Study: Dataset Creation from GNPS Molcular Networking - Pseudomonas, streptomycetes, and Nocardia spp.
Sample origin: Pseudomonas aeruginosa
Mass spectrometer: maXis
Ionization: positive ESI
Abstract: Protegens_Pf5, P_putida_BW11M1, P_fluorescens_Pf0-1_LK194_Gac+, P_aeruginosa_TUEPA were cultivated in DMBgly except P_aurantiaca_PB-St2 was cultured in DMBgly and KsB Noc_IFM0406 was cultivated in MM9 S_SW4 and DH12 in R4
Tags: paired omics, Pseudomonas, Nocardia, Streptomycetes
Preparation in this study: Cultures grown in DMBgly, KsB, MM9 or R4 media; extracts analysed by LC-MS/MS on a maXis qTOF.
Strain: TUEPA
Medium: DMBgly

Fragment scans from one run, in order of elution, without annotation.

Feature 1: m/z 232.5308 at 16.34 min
mz,intensity
119.0365,9
120.0447,49
128.9825,6
137.0058,100
138.0087,8
138.0246,17
149.0299,6
159.0157,6
162.0376,6
173.0132,39
174.0112,6
177.0246,15
178.0315,7
186.0372,13
190.0324,64
191.0390,22
203.0285,6
211.0229,22
216.0147,7
216.0423,10
217.0434,46
218.0460,6
219.0360,53
219.9890,24
220.0342,8
225.0204,50
226.0194,8
227.0643,11
229.0431,6
230.0092,8

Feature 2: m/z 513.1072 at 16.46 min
mz,intensity
101.0294,7
128.0531,9
162.0243,5
163.0325,14
172.0428,100
173.0502,37
174.0389,4
174.0574,7
178.0321,4
189.0481,7
206.0307,13
262.0987,6
308.0856,60
309.0888,12
310.0832,3
334.0682,64
335.0753,61
336.0783,11
337.0715,7
513.1077,2

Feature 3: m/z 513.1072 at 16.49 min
mz,intensity
101.0294,6
128.0530,10
162.0249,6
163.0327,14
172.0428,100
173.0500,38
174.0391,4
174.0575,9
175.0464,2
178.0327,4
189.0482,7
206.0305,14
262.0975,6
308.0855,59
309.0884,11
310.0829,2
334.0681,66
335.0750,58
336.0778,12
337.0731,5

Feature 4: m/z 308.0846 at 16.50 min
mz,intensity
86.9906,5
88.0225,3
88.0402,4
120.0442,8
131.0606,7
137.0049,4
145.0784,4
178.0325,100
179.0345,7
185.0854,3
189.0476,15
190.0325,10
190.0512,4
191.0421,4
203.0279,13
204.0127,3
205.0425,9
206.0273,36
217.0431,3
219.0606,10
219.9893,26
222.0035,3
224.0200,16
227.0958,8
243.9751,22
245.1052,8
260.1187,3
261.0153,14
261.9846,49
262.0999,6
262.9872,4
263.0837,4
279.9955,28
281.0730,4
289.0080,3
308.0854,21

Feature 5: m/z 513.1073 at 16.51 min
mz,intensity
101.0292,6
128.0529,10
162.0248,5
163.0326,15
172.0430,100
173.0504,37
174.0387,4
174.0574,7
178.0322,3
189.0486,5
206.0308,13
262.0977,5
308.0857,48
309.0886,10
310.0830,2
334.0681,56
335.0754,52
336.0777,10
337.0720,5

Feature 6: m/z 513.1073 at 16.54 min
mz,intensity
101.0294,6
128.0530,9
162.0250,6
163.0325,14
172.0428,100
173.0502,35
174.0391,4
174.0572,8
178.0325,4
189.0483,7
206.0302,16
262.0976,6
289.0098,2
308.0855,57
309.0892,12
310.0850,3
334.0682,67
335.0753,58
336.0793,13
337.0724,5
513.1104,2

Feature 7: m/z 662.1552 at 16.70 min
mz,intensity
101.0291,3
128.0528,6
162.0246,3
163.0320,9
172.0427,21
173.0506,24
174.0566,6
202.0329,3
206.0301,4
221.0423,2
333.9888,4
334.0677,26
334.1031,2
335.0757,100
336.0797,20
337.0727,9
378.0741,3
492.0645,4
513.1066,3

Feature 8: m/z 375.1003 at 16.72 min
mz,intensity
132.0447,8
137.0057,9
150.0555,3
192.0481,3
208.0430,100
209.0462,11
210.0389,5
220.0429,7
246.0953,5
261.9854,3
287.0138,3
289.0095,28
290.0118,3
307.0205,5

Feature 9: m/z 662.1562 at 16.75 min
mz,intensity
101.0294,4
128.0524,5
162.0241,2
163.0324,9
172.0429,25
173.0503,26
174.0581,3
202.0306,2
206.0295,3
221.0426,4
261.9842,5
289.0087,3
308.0862,3
333.9890,5
334.0682,32
334.0992,3
335.0757,100
336.0799,17
337.0726,10
338.0771,2
378.0744,4
388.9949,3
492.0657,2
513.1084,2

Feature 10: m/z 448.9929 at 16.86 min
mz,intensity
243.9742,75
244.9774,8
245.9707,4
261.9848,100
262.9878,13
263.9817,5
279.9955,62
280.9984,9
281.9917,4
349.0639,6

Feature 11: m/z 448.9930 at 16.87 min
mz,intensity
206.0283,2
243.9744,73
244.9771,9
245.9713,4
261.9850,100
262.9882,13
263.9810,5
279.9955,66
280.9988,8
281.9925,3
349.0643,9

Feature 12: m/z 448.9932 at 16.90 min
mz,intensity
230.0280,2
243.9746,73
244.9779,9
245.9705,4
261.9851,100
262.9883,12
263.9818,5
279.9956,57
280.9987,7
281.9926,3
290.0480,2
349.0648,27
350.0685,6

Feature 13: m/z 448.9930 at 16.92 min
mz,intensity
162.0557,2
230.0273,6
243.9744,81
244.9775,9
245.9703,4
261.9848,100
262.9880,11
263.9812,5
279.9954,63
280.9985,8
281.9927,3
290.0486,6
349.0645,62
350.0681,12
391.0752,3
433.0857,3

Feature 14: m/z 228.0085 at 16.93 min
mz,intensity
84.9591,3
97.9918,2
108.0449,2
114.9701,3
120.0443,33
121.0470,3
133.0531,5
134.0578,2
143.9975,2
146.0590,2
159.0677,19
163.9411,2
172.0767,2
174.0556,7
178.0328,47
179.0364,12
180.0282,19
184.0764,8
184.0988,5
185.0843,7
186.0920,8
188.0713,3
190.0325,3
191.0361,4
194.0140,3
206.0272,33
207.0297,19
208.0236,100
208.0391,32
209.0263,25
209.0448,4
210.0372,2
210.0915,2
212.0659,2
224.0169,3

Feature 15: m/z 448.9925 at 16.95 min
mz,intensity
162.0554,4
206.0271,2
230.0274,10
243.9744,81
244.9775,10
245.9713,4
256.0605,3
261.9849,98
262.9879,11
263.9816,5
279.9955,59
280.9991,7
281.9918,3
290.0486,10
349.0646,100
350.0680,21
351.0662,3
391.0757,4
433.0856,5

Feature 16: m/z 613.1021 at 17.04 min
mz,intensity
248.0203,26
249.0230,4
250.0165,2
288.0391,18
289.0467,100
290.0497,17
291.0429,9
307.0540,26
308.0577,5
325.0646,31
326.0678,6

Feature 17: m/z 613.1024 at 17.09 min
mz,intensity
248.0203,27
249.0232,4
250.0163,2
288.0389,20
289.0466,100
290.0496,17
291.0434,9
307.0539,26
308.0574,5
325.0648,33
326.0679,7

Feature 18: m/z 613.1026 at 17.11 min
mz,intensity
248.0203,25
249.0238,3
250.0162,2
288.0386,19
289.0466,100
290.0495,16
291.0433,8
307.0537,25
308.0572,5
325.0645,32
326.0676,6

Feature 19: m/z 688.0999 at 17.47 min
mz,intensity
100.0214,2
128.0531,10
160.0261,3
172.0428,93
173.0459,8
174.0406,7
185.0703,2
204.0148,14
206.0304,10
207.0317,3
214.0975,6
217.0436,8
219.0611,3
222.0224,3
251.0316,3
272.0850,4
287.0482,4
289.0075,3
305.0562,3
318.0911,100
319.0934,14
320.0883,5
325.0669,18
326.0675,3
334.0692,2
337.0325,6
349.0654,3
350.0624,17
351.0693,2
352.0775,24
353.0807,6
354.0745,4
363.0155,6
369.0326,4
381.0265,3

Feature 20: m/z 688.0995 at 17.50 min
mz,intensity
128.0529,11
146.0264,2
147.0561,2
160.0245,3
172.0427,100
173.0471,5
174.0396,7
185.0692,3
204.0146,12
206.0312,11
214.0972,5
215.0284,2
215.1016,2
217.0440,7
219.0579,3
222.0219,4
272.0850,5
287.0478,3
305.0579,4
318.0911,88
319.0938,15
320.0920,4
325.0682,14
326.0680,3
327.0608,2
337.0317,4
349.0634,3
350.0630,16
351.0652,2
352.0777,28
353.0806,9
354.0771,4
363.0142,6
369.0313,3
381.0241,3
463.0523,2

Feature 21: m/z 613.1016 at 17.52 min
mz,intensity
248.0200,27
249.0229,4
250.0161,2
288.0388,20
289.0464,100
290.0496,18
291.0428,9
307.0539,26
308.0575,5
325.0645,33
326.0678,6

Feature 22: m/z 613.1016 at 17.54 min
mz,intensity
248.0201,28
249.0230,4
250.0164,2
288.0387,20
289.0465,100
290.0495,17
291.0432,10
307.0540,26
308.0570,5
325.0646,33
326.0676,6

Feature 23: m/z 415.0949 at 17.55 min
mz,intensity
113.0057,2
120.0447,7
204.0480,93
205.0511,11
206.0439,4
218.0273,3
220.0430,59
221.0459,7
222.0395,2
232.0429,36
233.0461,5
250.0538,12
260.0379,18
261.0410,4
263.0818,3
278.0486,11
279.0539,2
287.0145,4
289.0098,29
307.0204,5
307.0538,100
308.0571,19
309.0526,4
325.0646,19
326.0677,4
333.9891,5
352.0831,3
353.0803,3

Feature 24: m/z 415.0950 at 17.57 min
mz,intensity
113.0056,3
120.0445,9
204.0480,90
205.0513,11
206.0441,4
218.0271,3
220.0429,55
221.0463,7
222.0390,2
232.0430,35
233.0463,6
250.0537,13
260.0379,18
261.0411,4
263.0818,3
278.0483,10
279.0546,2
287.0143,2
289.0097,18
307.0202,3
307.0539,100
308.0572,18
309.0518,5
325.0645,19
326.0679,4
333.9898,3
352.0832,4
353.0795,3

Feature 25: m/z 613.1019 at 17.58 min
mz,intensity
248.0202,29
249.0228,4
250.0162,3
288.0388,20
289.0466,100
290.0495,18
291.0431,9
307.0538,26
308.0573,5
325.0644,34
326.0676,7

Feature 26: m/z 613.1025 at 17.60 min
mz,intensity
248.0202,27
249.0236,4
288.0387,21
289.0466,100
290.0495,17
291.0429,9
307.0539,26
308.0570,6
325.0645,32
326.0676,6

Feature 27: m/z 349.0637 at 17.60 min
mz,intensity
120.0447,4
174.0558,8
178.0323,13
188.0709,3
190.0324,100
191.0357,11
230.0287,3
232.0424,2
349.0644,20

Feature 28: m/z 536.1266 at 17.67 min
mz,intensity
182.0601,3
183.0679,18
184.0720,3
201.0786,4
329.0750,5
334.0774,2
349.0660,1
490.1231,3
491.1245,1
518.1178,68
519.1212,24
520.1201,5
521.1173,1
536.1285,100

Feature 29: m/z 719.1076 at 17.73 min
mz,intensity
248.0202,29
249.0235,4
250.0166,2
307.0540,15
308.0568,4
325.0645,30
326.0680,5
394.0445,25
395.0520,100
396.0550,23
397.0496,10
398.0518,2

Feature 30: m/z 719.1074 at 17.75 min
mz,intensity
248.0202,28
249.0233,4
250.0166,3
307.0539,16
308.0571,3
325.0645,32
326.0674,7
394.0443,27
395.0520,100
396.0550,25
397.0498,10
398.0520,2

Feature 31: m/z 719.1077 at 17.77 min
mz,intensity
248.0203,27
249.0230,4
250.0162,3
307.0540,15
308.0573,2
325.0645,31
326.0678,6
394.0446,26
395.0521,100
396.0552,23
397.0493,10

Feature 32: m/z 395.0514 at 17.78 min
mz,intensity
120.0440,10
132.0439,6
134.0280,6
178.0325,6
190.0330,12
191.0357,5
204.0110,7
204.0483,44
206.0264,7
214.0864,5
218.0282,7
219.0567,8
222.0214,13
230.0262,15
248.0199,21
259.9680,5
261.9846,8
277.9822,5
289.0097,33
290.0116,7
307.0214,7
307.0531,5
319.0543,11
321.0705,5
331.0523,6
333.9901,5
336.0816,10
347.0500,14
348.0564,5
349.0647,100
350.0680,6
375.0445,98
376.0474,25
377.0434,9
393.0547,83
395.0543,14

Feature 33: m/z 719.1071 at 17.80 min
mz,intensity
248.0204,28
249.0231,4
250.0158,3
307.0544,16
308.0573,3
325.0647,31
326.0673,6
394.0444,26
395.0522,100
396.0550,22
397.0499,10
568.0460,16
569.0491,5
570.0486,3
586.0577,4

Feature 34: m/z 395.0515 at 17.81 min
mz,intensity
88.0394,6
102.0537,7
120.0442,8
132.0445,11
134.0261,7
190.0319,13
192.0469,6
202.0864,6
204.0120,12
204.0482,65
219.0610,6
220.0430,6
222.0222,14
230.0279,19
248.0206,24
261.9846,6
279.9973,6
289.0095,51
307.0199,12
307.0579,8
319.0529,18
321.0703,8
331.0519,9
332.9801,6
333.9924,8
336.0822,13
347.0473,14
349.0265,7
349.0637,100
367.0381,8
375.0441,96
376.0467,22
377.0398,10
377.0619,7
393.0547,67
395.0500,10

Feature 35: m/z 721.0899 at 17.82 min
mz,intensity
248.0202,24
249.0228,5
250.0162,3
307.0541,16
308.0581,4
325.0648,29
326.0671,8
389.0415,6
390.0450,2
394.0450,26
395.0519,100
396.0549,26
397.0498,9
398.0536,3
421.0131,2
449.0107,3
535.0669,2
568.0464,78
569.0496,28
570.0496,16
571.0475,4
571.0609,4
586.0568,20
587.0592,7
588.0667,4

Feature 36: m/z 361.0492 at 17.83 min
mz,intensity
88.0215,9
88.0392,3
90.0375,4
102.0555,2
105.0007,2
120.0445,6
128.9834,4
134.0270,6
136.0428,16
146.0238,10
168.0144,3
187.0332,2
191.0406,2
204.0126,2
204.0484,2
215.0401,4
222.0217,3
234.0036,2
247.0356,6
248.0201,100
249.0229,15
250.0164,11
263.0826,3
306.0698,7
307.0540,99
308.0571,22
309.0556,6
325.0647,23
326.0690,6

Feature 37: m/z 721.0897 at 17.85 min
mz,intensity
248.0204,8
307.0543,5
325.0647,9
326.0671,2
389.0417,9
390.0450,2
394.0444,6
395.0520,26
396.0558,8
397.0480,3
421.0117,2
449.0088,3
535.0657,3
568.0460,100
569.0494,34
570.0499,18
571.0489,5
586.0569,24
587.0600,8
588.0657,5

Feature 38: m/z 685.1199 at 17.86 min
mz,intensity
120.0440,3
144.0470,3
146.0276,3
178.0320,4
206.0272,3
217.0420,4
307.0544,3
325.0658,5
350.0672,3
462.0898,3
464.0578,3
464.1060,6
490.0858,100
491.0895,32
492.0835,9
508.0966,76
509.0997,28
510.1003,6
511.0950,3
531.1127,14
532.1156,3
534.0958,3
549.1235,70
550.1266,28
551.1239,7
552.1063,11
553.1116,3
566.0846,11
567.0844,6
639.0641,4
649.1018,5
651.1294,4
667.1113,15
668.1138,4
683.1056,7
685.1221,97

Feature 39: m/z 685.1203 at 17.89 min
mz,intensity
178.0319,6
217.0425,3
309.0358,3
323.0492,3
325.0673,4
333.9898,2
349.0663,5
462.0898,3
463.0464,4
464.0546,6
464.1067,4
465.0581,3
490.0862,89
491.0899,33
492.0894,9
493.0884,3
508.0966,90
509.1007,33
510.1003,7
531.1145,9
532.1169,4
533.1129,2
549.1229,70
550.1267,27
551.1272,5
552.1050,5
566.0849,14
567.0904,4
639.0645,3
649.1029,2
650.1044,2
651.1340,3
667.1105,13
668.1136,5
683.1070,7
685.1216,100

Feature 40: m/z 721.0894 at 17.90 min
mz,intensity
325.0645,2
389.0415,9
390.0453,3
395.0526,7
396.0558,2
421.0145,2
449.0090,3
535.0652,4
568.0463,100
569.0493,34
570.0502,19
571.0508,5
572.0571,2
586.0565,25
587.0599,8
588.0619,5
